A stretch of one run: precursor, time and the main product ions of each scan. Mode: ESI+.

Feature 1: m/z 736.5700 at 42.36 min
718.539; 5
378.279; 29
359.256; 9
186.027; 12
185.027; 29
184.047; 100

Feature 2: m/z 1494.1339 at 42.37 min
1435.108; 7
943.676; 5
917.742; 7
774.633; 15
761.628; 6
760.617; 100
748.615; 13
734.621; 91
733.817; 5

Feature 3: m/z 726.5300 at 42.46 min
708.587; 34
366.286; 57
365.279; 100
364.294; 73
363.308; 24
362.303; 31
361.298; 16

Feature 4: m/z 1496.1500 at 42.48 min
1437.110; 12
945.688; 5
944.829; 6
918.671; 6
776.645; 10
775.622; 17
774.624; 8
762.620; 64
761.622; 100
760.634; 54
750.652; 8
749.718; 15
748.615; 8
736.599; 51
735.605; 95
734.603; 55

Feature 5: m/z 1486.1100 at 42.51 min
1427.153; 9
951.792; 5
901.700; 7
794.746; 14
782.640; 15
770.768; 6
769.645; 5
768.655; 100
758.605; 4
756.667; 5
744.661; 27
742.564; 16
732.605; 9
718.597; 87
692.566; 8

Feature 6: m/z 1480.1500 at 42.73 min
1421.136; 18
945.740; 10
944.698; 13
943.811; 6
775.637; 13
774.676; 8
762.594; 42
761.600; 72
760.608; 60
759.659; 6
749.674; 7
748.617; 6
746.600; 43
745.608; 48
744.620; 29
736.688; 15
735.584; 29
734.600; 39
733.632; 11
720.594; 79
719.588; 100
718.605; 62

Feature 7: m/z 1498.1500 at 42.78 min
1439.192; 12
946.672; 9
945.742; 4
920.732; 6
778.675; 4
777.668; 11
776.730; 17
775.660; 11
764.602; 22
763.637; 67
762.619; 99
761.633; 70
760.659; 17
752.695; 5
751.678; 9
750.643; 16
749.759; 8
738.717; 19
737.601; 66
736.615; 100
735.626; 78
734.682; 23

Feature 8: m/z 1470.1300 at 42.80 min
1411.096; 6
918.727; 5
750.590; 7
749.619; 11
748.602; 10
736.562; 51
735.600; 100
734.577; 56

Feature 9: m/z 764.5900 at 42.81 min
705.539; 6
623.493; 7
187.001; 14
186.009; 52
185.007; 50
184.000; 100

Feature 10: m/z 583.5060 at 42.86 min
565.549; 34
547.513; 5
527.414; 31
509.515; 10
491.496; 15
287.279; 5
285.200; 14
279.248; 100
277.257; 7
271.229; 5
269.197; 19
267.196; 6
261.229; 5
203.114; 9
201.153; 5

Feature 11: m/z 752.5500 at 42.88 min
734.569; 58
611.552; 16
392.248; 61
391.253; 100
390.261; 67
389.282; 27
388.279; 34
387.274; 17
366.235; 33
365.246; 67
364.242; 48
363.257; 18
362.258; 26
361.245; 15

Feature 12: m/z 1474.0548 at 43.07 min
1415.261; 13
952.689; 10
951.957; 13
782.582; 15
774.905; 16
770.734; 53
768.695; 53
766.898; 12
760.852; 17
744.743; 100
742.617; 25
739.720; 12
738.642; 11
737.692; 12
732.807; 27
730.611; 13
728.713; 9
716.673; 9
714.748; 37
706.638; 19
704.698; 16
655.598; 11

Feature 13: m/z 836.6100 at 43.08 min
651.566; 20
185.002; 11
184.007; 100

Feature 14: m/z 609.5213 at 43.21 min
591.553; 33
553.395; 14
535.519; 4
517.500; 7
355.055; 27
311.295; 9
305.250; 24
287.199; 5
285.176; 5
279.238; 100
277.226; 4
269.208; 6
203.207; 4
201.116; 5

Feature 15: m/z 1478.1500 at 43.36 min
1419.228; 7
943.727; 11
786.647; 5
774.649; 13
761.632; 6
760.633; 69
744.644; 15
734.627; 8
732.635; 11
718.605; 100
717.668; 4
692.613; 6

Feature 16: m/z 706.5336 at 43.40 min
266.259; 17
184.955; 8
184.019; 100

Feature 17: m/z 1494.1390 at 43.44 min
1435.127; 6
943.819; 6
917.733; 5
774.605; 14
760.628; 100
748.628; 13
734.604; 85

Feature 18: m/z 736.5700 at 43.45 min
186.077; 11
185.077; 25
184.073; 100

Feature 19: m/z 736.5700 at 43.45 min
186.042; 13
185.033; 31
184.037; 100

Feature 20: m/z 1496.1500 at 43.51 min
1437.290; 10
945.750; 4
944.741; 4
919.731; 5
918.821; 5
776.730; 11
775.681; 14
774.719; 10
762.635; 62
761.632; 100
760.640; 61
750.653; 6
749.625; 13
748.730; 9
736.629; 52
735.624; 100
734.647; 67

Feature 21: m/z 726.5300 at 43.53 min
708.570; 39
585.563; 98
390.287; 65
366.261; 57
365.262; 100
364.267; 71
363.284; 23
362.274; 31
361.273; 17
337.268; 13

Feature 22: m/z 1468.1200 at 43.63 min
1409.109; 4
917.634; 5
762.633; 8
761.606; 13
760.708; 7
748.664; 13
734.606; 100
733.848; 4
708.606; 7
707.580; 14
706.570; 10

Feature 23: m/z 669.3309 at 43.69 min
652.253; 100
339.999; 29
295.265; 93
277.283; 9

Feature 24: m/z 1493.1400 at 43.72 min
1434.232; 13
944.795; 11
943.780; 10
916.741; 4
787.672; 24
786.654; 18
775.643; 15
774.667; 18
762.750; 8
761.651; 99
760.641; 90
759.670; 7
758.575; 7
747.691; 14
746.616; 14
735.737; 6
734.650; 7
733.636; 100
732.630; 97
731.691; 4
707.631; 15
706.623; 18

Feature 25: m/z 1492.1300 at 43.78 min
1433.121; 7
969.832; 5
944.672; 5
943.699; 12
915.723; 5
786.651; 16
774.649; 11
761.600; 8
760.628; 96
758.638; 5
746.607; 14
734.555; 7
732.634; 100
731.669; 7
706.618; 17

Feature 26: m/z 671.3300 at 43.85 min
654.195; 100
341.974; 11
341.056; 6
340.047; 8
297.263; 24
296.312; 17
295.278; 46

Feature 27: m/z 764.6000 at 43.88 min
187.081; 9
186.077; 38
185.077; 36
184.073; 100

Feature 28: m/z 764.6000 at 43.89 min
746.610; 4
705.566; 6
623.552; 55
609.558; 8
378.307; 6
187.017; 13
186.015; 46
185.022; 45
184.031; 100

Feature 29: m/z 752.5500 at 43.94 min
734.564; 7
612.190; 4
611.537; 100
392.271; 5
391.273; 9
390.269; 6
389.279; 5
388.289; 6
366.242; 6
365.241; 13
364.249; 10

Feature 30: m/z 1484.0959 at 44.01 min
1425.479; 8
933.820; 13
931.880; 13
880.478; 11
805.848; 12
775.748; 14
768.838; 34
766.585; 37
764.849; 17
750.594; 42
749.650; 35
748.797; 8
747.713; 5
741.888; 6
735.739; 100
734.694; 43
733.558; 7
720.757; 15
718.809; 8
716.644; 7
696.805; 11
692.627; 17

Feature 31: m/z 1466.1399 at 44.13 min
1407.119; 9
944.708; 8
943.745; 18
889.669; 5
774.629; 16
762.703; 4
761.584; 15
760.595; 100
734.685; 16
732.570; 19
720.732; 9
706.609; 96
705.582; 9

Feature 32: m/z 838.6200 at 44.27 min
653.639; 36
186.071; 6
185.021; 23
184.050; 100

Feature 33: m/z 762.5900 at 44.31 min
186.077; 10
185.076; 24
184.073; 100

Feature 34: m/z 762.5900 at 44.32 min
385.368; 5
378.298; 15
186.047; 12
185.025; 30
184.035; 100

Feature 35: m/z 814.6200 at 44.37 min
673.514; 18
651.533; 5
186.077; 10
185.077; 23
184.073; 100
164.008; 6

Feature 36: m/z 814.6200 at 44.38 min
771.553; 68
755.539; 7
691.558; 5
673.556; 57
629.574; 13
185.998; 8
185.015; 24
184.026; 100

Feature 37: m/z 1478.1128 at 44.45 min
1419.204; 8
943.756; 10
786.670; 7
774.628; 14
762.673; 4
761.665; 6
760.647; 72
744.726; 9
734.717; 7
732.633; 14
718.640; 100
717.740; 6
692.633; 7

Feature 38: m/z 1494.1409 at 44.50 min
1436.197; 10
944.692; 6
943.714; 5
918.659; 4
917.707; 5
775.632; 13
774.642; 13
762.691; 6
761.619; 100
760.601; 90
749.613; 14
748.635; 14
735.602; 78
734.596; 88
733.657; 8

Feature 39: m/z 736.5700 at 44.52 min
185.989; 13
184.997; 32
184.005; 100

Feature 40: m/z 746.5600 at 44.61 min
703.519; 11
606.171; 5
605.564; 100
604.618; 13
603.591; 8
184.948; 5
184.024; 64

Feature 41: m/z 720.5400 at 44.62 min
580.307; 5
579.542; 100
578.603; 14
577.567; 10
184.013; 21

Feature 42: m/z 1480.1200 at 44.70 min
1421.123; 11
944.769; 9
943.751; 8
787.664; 6
786.754; 6
775.777; 14
774.715; 34
762.647; 25
761.704; 56
760.587; 100
749.784; 6
748.699; 15
746.682; 19
745.822; 10
734.620; 29
733.663; 11
732.633; 45
720.625; 84
719.646; 64
718.662; 34
706.535; 10
693.616; 13

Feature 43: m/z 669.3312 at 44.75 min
652.292; 100
340.002; 32
295.261; 98
277.278; 9

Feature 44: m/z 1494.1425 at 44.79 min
1435.083; 7
943.684; 6
917.675; 5
774.624; 18
762.585; 8
761.606; 16
760.613; 100
748.637; 13
734.601; 89
733.592; 15
732.585; 9

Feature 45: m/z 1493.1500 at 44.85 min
1434.213; 15
944.797; 9
787.729; 14
786.719; 10
775.669; 12
774.625; 8
761.624; 69
760.707; 70
759.681; 5
758.623; 5
747.798; 14
746.766; 9
735.696; 6
734.614; 8
733.599; 100
732.625; 98
707.637; 13
706.553; 14

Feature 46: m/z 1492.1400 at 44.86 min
1433.151; 8
943.777; 8
915.645; 4
786.665; 19
774.650; 15
760.620; 86
758.721; 6
746.647; 12
734.575; 6
732.599; 100
706.617; 17

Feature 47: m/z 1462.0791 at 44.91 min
1403.301; 16
915.783; 17
885.573; 11
884.893; 19
847.427; 11
772.851; 15
760.821; 13
758.744; 18
756.805; 17
746.663; 14
744.671; 100
743.078; 16
732.697; 31
730.651; 25
720.821; 11
718.647; 32
716.691; 17
706.524; 24
692.952; 9
603.672; 24
577.680; 19
464.360; 8

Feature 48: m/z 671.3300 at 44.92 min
654.351; 100
653.700; 32
615.507; 5
597.576; 4
342.012; 19
341.086; 7
340.007; 10
297.237; 29
296.291; 25
295.243; 48
277.317; 5

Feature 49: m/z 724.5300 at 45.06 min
706.563; 16
364.843; 6
364.234; 100
361.279; 33

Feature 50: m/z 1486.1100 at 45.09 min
1468.426; 12
1427.129; 18
953.791; 10
882.380; 16
873.746; 16
808.719; 17
794.713; 20
782.751; 12
780.405; 16
770.542; 23
768.649; 100
749.766; 12
744.654; 18
742.717; 16
741.650; 15
730.531; 16
726.851; 13
718.621; 62
716.672; 19
704.640; 13
692.661; 68
627.692; 11

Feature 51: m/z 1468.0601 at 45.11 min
1409.055; 10
945.694; 5
944.754; 5
917.634; 5
776.842; 6
775.625; 8
762.681; 31
761.569; 46
760.605; 19
750.712; 4
748.556; 14
736.578; 5
735.658; 18
734.665; 100
733.713; 19
732.583; 9
722.711; 7
721.554; 6
720.642; 6
708.589; 25
707.638; 39
706.659; 39

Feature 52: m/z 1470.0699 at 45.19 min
1411.328; 10
979.026; 8
918.648; 17
917.902; 10
869.541; 9
821.708; 13
775.801; 9
766.674; 10
765.048; 14
763.022; 14
749.874; 28
748.684; 9
736.751; 78
735.667; 100
734.763; 46
721.615; 9
719.724; 12
710.792; 15
709.638; 19
708.643; 10
707.781; 16
603.592; 9

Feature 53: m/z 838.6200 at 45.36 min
653.584; 66
185.015; 21
184.022; 100

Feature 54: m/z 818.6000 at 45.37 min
759.575; 10
758.530; 8
677.608; 40
633.630; 18
550.352; 12
184.032; 100

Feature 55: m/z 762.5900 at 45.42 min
378.243; 5
186.024; 11
185.030; 28
184.046; 100

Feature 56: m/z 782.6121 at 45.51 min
723.526; 99
641.591; 9
627.572; 4
599.532; 18
184.030; 100

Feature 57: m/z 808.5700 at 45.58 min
749.519; 96
653.553; 11
652.576; 4
625.526; 19
183.979; 100

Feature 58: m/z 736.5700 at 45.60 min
378.281; 5
186.020; 15
185.019; 31
184.025; 100

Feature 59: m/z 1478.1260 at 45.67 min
1419.212; 9
943.610; 10
786.744; 8
774.688; 16
761.650; 9
760.633; 76
744.648; 15
734.673; 11
732.631; 17
718.608; 100
717.606; 7
692.609; 11

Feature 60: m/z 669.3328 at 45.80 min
652.195; 100
613.460; 37
339.980; 30
295.264; 91
277.227; 10

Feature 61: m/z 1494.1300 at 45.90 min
1435.256; 8
944.682; 11
943.684; 11
917.687; 4
775.588; 5
774.648; 18
762.653; 9
761.643; 23
760.630; 100
748.667; 15
734.619; 93
733.668; 20
732.664; 8

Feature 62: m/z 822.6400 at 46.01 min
763.513; 12
681.589; 15
184.993; 8
184.006; 100

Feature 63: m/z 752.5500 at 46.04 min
734.603; 25
611.556; 52
394.295; 9
393.296; 15
392.283; 13
391.275; 6
390.287; 100
389.335; 9
366.259; 4
365.269; 9
364.255; 18
363.286; 30
360.276; 4

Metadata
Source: Homo sapiens
Instrument: LTQ Orbitrap Velos
Preparation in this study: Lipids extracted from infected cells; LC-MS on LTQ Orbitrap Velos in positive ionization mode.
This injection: material: cells; time: 36 h post-infection; dose: MOI 5; strain: 2B4; treatment: icSARS-CoV infection; method: lipidomics, positive ionization, LTQ Orbitrap Velos
Data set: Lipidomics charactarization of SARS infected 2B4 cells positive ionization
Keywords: proteomics
MassIVE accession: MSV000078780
